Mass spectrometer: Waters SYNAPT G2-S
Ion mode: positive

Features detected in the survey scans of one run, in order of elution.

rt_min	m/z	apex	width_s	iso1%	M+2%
17.66	125.0709	1.6e3	205	-	-
17.66	206.1178	1.2e3	205	-	-
17.66	520.3245	7.3e2	32	-	-
17.66	343.9920	6.0e2	132	-	-
17.66	224.0617	5.8e2	49	-	-
17.66	752.6416	5.6e2	58	-	-
17.66	835.5872	5.5e2	41	-	-
17.66	811.5950	5.2e2	25	-	-
17.66	370.3862	3.5e2	20	-	-
17.74	237.1958	2.0e3	207	-	-
17.74	837.2220	1.5e3	37	-	-
17.74	409.2805	1.2e3	152	-	-
17.74	523.5995	8.1e2	74	-	-
17.74	312.3618	7.1e2	91	-	-
17.74	292.1903	6.9e2	136	-	-
17.74	252.2067	5.3e2	74	-	-
17.74	375.2153	4.9e2	41	-	-
17.74	230.1386	4.1e2	61	-	-
17.74	761.5914	3.7e2	32	-	-
17.80	476.3042	1.1e3	149	-	-
17.80	341.3516	9.4e2	268	-	-
17.80	399.2540	9.1e2	34	-	-
17.80	459.2773	9.0e2	66	-	-
17.80	256.2629	6.8e2	86	-	-
17.80	745.5391	6.6e2	49	-	-
17.80	816.6627	5.4e2	78	-	-
17.80	299.1635	5.0e2	42	-	-
17.80	773.5726	5.0e2	53	-	-
17.80	282.2789	4.7e2	29	-	-
17.86	380.2936	1.0e3	151	-	-
17.86	845.6823	9.8e2	41	-	-
17.86	432.2785	9.6e2	188	-	-
17.86	815.6346	8.2e2	61	-	-
17.86	399.3571	7.3e2	129	-	-
17.86	259.2822	6.7e2	132	-	-
17.86	313.3199	6.7e2	83	-	-
17.86	195.1109	4.7e2	32	-	-
17.86	773.6057	4.3e2	32	-	-
17.86	728.5901	4.0e2	51	-	-
17.86	395.1675	3.8e2	29	-	-
17.94	723.5036	1.2e3	120	-	-
17.94	307.1995	9.7e2	73	-	-
17.94	836.7614	7.7e2	124	-	-
17.94	577.5181	6.8e2	42	-	-
17.94	688.5176	6.6e2	144	-	-
17.94	690.2058	5.7e2	74	-	-
17.94	313.2742	5.2e2	168	-	-
17.94	774.5991	4.7e2	41	-	-
17.94	575.4980	4.7e2	37	-	-
17.94	694.6278	3.8e2	17	-	-
18.00	311.2939	9.8e2	178	-	-
18.00	138.0915	9.7e2	259	-	-
18.00	407.3349	6.6e2	251	-	-
18.00	601.5167	5.9e2	66	-	-
18.00	202.1789	4.4e2	29	-	-
18.00	276.1979	4.1e2	29	-	-
18.08	538.1617	2.6e3	198	-	-
18.08	652.4115	7.7e2	66	-	-
18.08	835.5956	7.1e2	165	-	-
18.08	284.2938	6.6e2	74	-	-
18.08	179.1180	5.6e2	61	-	-
18.08	570.4553	5.5e2	139	-	-
18.08	431.3911	5.5e2	73	-	-
18.08	846.7474	5.1e2	46	-	-
18.14	371.2263	1.6e3	238	-	-
18.14	600.4700	7.5e2	86	-	-
18.14	551.3273	7.0e2	54	-	-
18.14	818.6672	6.7e2	120	-	-
18.14	196.1697	6.5e2	24	-	-
18.14	839.6420	5.7e2	54	-	-
18.14	768.7047	4.7e2	25	-	-
18.14	149.0966	4.5e2	29	-	-
18.14	651.1388	4.1e2	25	-	-
18.22	294.2057	1.4e3	247	-	-
18.22	358.0685	1.0e3	161	-	-
18.22	237.1596	1.0e3	223	-	-
18.22	607.3862	9.4e2	73	-	-
18.22	848.7662	7.8e2	107	66	-
18.22	280.1897	7.7e2	260	-	-
18.22	788.6197	7.0e2	29	-	-
18.22	526.4298	6.1e2	66	-	-
18.22	817.6437	6.0e2	78	-	-
18.22	154.1222	5.0e2	148	-	-
18.22	391.3395	4.8e2	20	-	-
18.22	765.2190	4.4e2	24	-	-
18.28	158.1540	7.3e2	234	-	-
18.28	696.4365	7.2e2	107	-	-
18.28	428.3725	6.7e2	94	-	-
18.28	149.0597	6.2e2	74	-	-
18.28	539.1553	6.0e2	53	-	-
18.28	281.1857	5.7e2	58	-	-
18.28	665.4491	5.6e2	34	-	-
18.28	236.1651	5.4e2	44	-	-
18.28	794.7210	5.2e2	90	-	-
18.28	288.2892	4.7e2	32	-	-
18.34	214.2528	2.0e3	230	-	-
18.34	415.2525	1.5e3	214	-	-
18.34	706.1281	9.2e2	54	-	-
18.34	537.4865	9.0e2	122	-	-
18.34	277.1908	8.8e2	181	-	-
